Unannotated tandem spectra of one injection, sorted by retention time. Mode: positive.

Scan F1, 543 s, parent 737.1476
(737.140,100) / (402.360,50)
(735.496,22) / (403.360,18)
(734.544,13) / (147.062,9)
(358.342,8) / (278.767,8)
(413.258,8) / (734.479,8)
(371.209,8) / (399.305,8)
(322.139,7) / (360.317,7)
(253.264,7) / (96.958,7)
(733.560,7) / (123.078,7)
(178.996,7) / (735.204,7)
(358.306,7) / (481.954,7)
(193.017,7) / (465.204,7)
(251.079,6) / (341.351,6)
(348.309,6) / (401.274,6)

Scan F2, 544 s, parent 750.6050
(413.266,100) / (414.269,25)
(301.140,15) / (189.016,4)
(415.270,3) / (302.144,3)
(171.002,2) / (747.520,2)

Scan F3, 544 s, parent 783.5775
(393.297,100) / (413.263,58)
(394.298,33) / (414.272,22)
(781.162,22) / (395.311,22)
(301.139,15) / (189.010,10)
(281.172,8) / (415.267,7)
(191.055,6) / (171.000,6)
(392.315,6) / (780.373,6)
(235.124,6) / (68.915,5)
(283.177,5) / (780.547,5)
(172.164,5) / (781.794,5)
(130.157,5) / (250.078,5)
(603.399,5) / (595.361,5)
(342.038,5) / (432.297,5)
(781.471,5) / (397.295,5)

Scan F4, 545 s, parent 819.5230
(413.265,100) / (429.239,49)
(427.280,39) / (414.266,35)
(430.241,20) / (428.294,16)
(158.966,13) / (819.533,13)
(817.546,12) / (226.951,12)
(817.039,11) / (301.134,10)
(428.286,10) / (816.508,9)
(817.054,9) / (338.246,9)
(170.107,9) / (557.236,9)
(172.143,9) / (480.360,8)
(429.357,8) / (434.365,8)
(445.324,8) / (816.551,8)
(534.970,8) / (223.134,7)
(390.175,7) / (816.169,7)

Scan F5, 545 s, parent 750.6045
(413.266,100) / (414.269,20)
(301.141,14) / (189.014,7)
(415.273,4) / (171.005,3)
(302.143,3)

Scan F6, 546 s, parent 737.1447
(737.145,100) / (402.353,28)
(520.941,18) / (735.481,16)
(733.534,15) / (734.677,14)
(518.849,14) / (155.028,14)
(401.325,13) / (416.313,13)
(706.858,13) / (497.855,13)
(735.533,12) / (734.547,12)
(394.085,12) / (129.989,11)
(173.005,11) / (173.094,11)
(151.036,11) / (239.104,11)
(259.181,11) / (202.108,10)
(455.286,10) / (354.247,10)
(734.431,10) / (173.046,10)
(351.181,10) / (403.987,10)

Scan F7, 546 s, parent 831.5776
(413.266,100) / (441.296,90)
(496.358,35) / (414.267,32)
(266.959,32) / (442.303,27)
(301.139,18) / (497.357,17)
(498.382,12) / (415.274,12)
(829.100,12) / (439.334,11)
(204.954,11) / (249.949,10)
(443.310,10) / (171.004,10)
(828.109,9) / (384.968,9)
(828.226,9) / (478.224,8)
(315.161,8) / (360.333,8)
(627.037,8) / (387.736,8)
(811.201,7) / (457.087,7)
(268.821,7) / (744.197,7)

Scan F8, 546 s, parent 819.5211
(413.264,100) / (429.241,53)
(414.270,40) / (427.282,31)
(301.138,30) / (428.281,27)
(383.351,18) / (430.244,14)
(302.135,13) / (189.015,13)
(819.520,12) / (431.285,11)
(413.310,11) / (817.036,11)
(383.376,10) / (431.240,10)
(358.293,10) / (816.139,10)
(817.117,10) / (223.062,9)
(430.354,9) / (142.942,8)
(284.041,8) / (433.089,8)
(506.392,8) / (816.201,8)
(431.386,8) / (320.147,8)

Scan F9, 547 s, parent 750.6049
(413.267,100) / (414.270,26)
(301.141,16) / (189.015,7)
(415.271,5) / (302.143,2)
(360.326,2)

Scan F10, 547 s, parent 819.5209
(413.265,100) / (414.268,43)
(427.281,32) / (429.237,29)
(430.237,17) / (301.139,16)
(429.285,13) / (428.286,11)
(817.553,8) / (816.561,8)
(490.954,8) / (816.582,7)
(382.359,7) / (480.370,7)
(271.027,7) / (224.091,7)
(338.335,6) / (158.962,6)
(408.263,6) / (576.389,6)
(343.234,6) / (485.466,6)
(226.948,6) / (383.472,6)
(355.083,6) / (416.262,6)
(596.216,6) / (814.223,5)

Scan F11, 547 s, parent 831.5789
(413.266,100) / (441.298,55)
(442.298,35) / (266.956,23)
(414.267,21) / (301.143,21)
(496.358,20) / (497.363,14)
(439.307,9) / (267.965,9)
(411.262,9) / (382.348,8)
(248.942,8) / (828.100,8)
(189.014,8) / (360.329,8)
(284.965,7) / (158.961,7)
(439.346,7) / (628.432,7)
(829.098,6) / (443.356,6)
(410.279,6) / (828.198,6)
(677.077,6) / (202.966,5)
(413.334,5) / (571.492,5)

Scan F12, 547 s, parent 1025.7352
(1025.736,100) / (1024.136,29)
(1023.117,29) / (413.272,10)
(1022.724,9) / (685.432,9)
(172.151,8) / (1022.123,7)
(426.194,6) / (520.050,6)
(1023.324,6) / (1023.025,6)
(297.114,6) / (691.413,6)
(685.392,5) / (1023.225,5)
(1023.723,5) / (120.985,5)
(676.115,5) / (1022.171,5)
(1023.304,5) / (413.321,5)
(836.461,5) / (412.363,5)
(344.979,5) / (350.232,5)
(536.959,5) / (689.609,5)

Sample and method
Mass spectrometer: maXis
Run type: blank
Data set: ICBG Stuffs Upload
MassIVE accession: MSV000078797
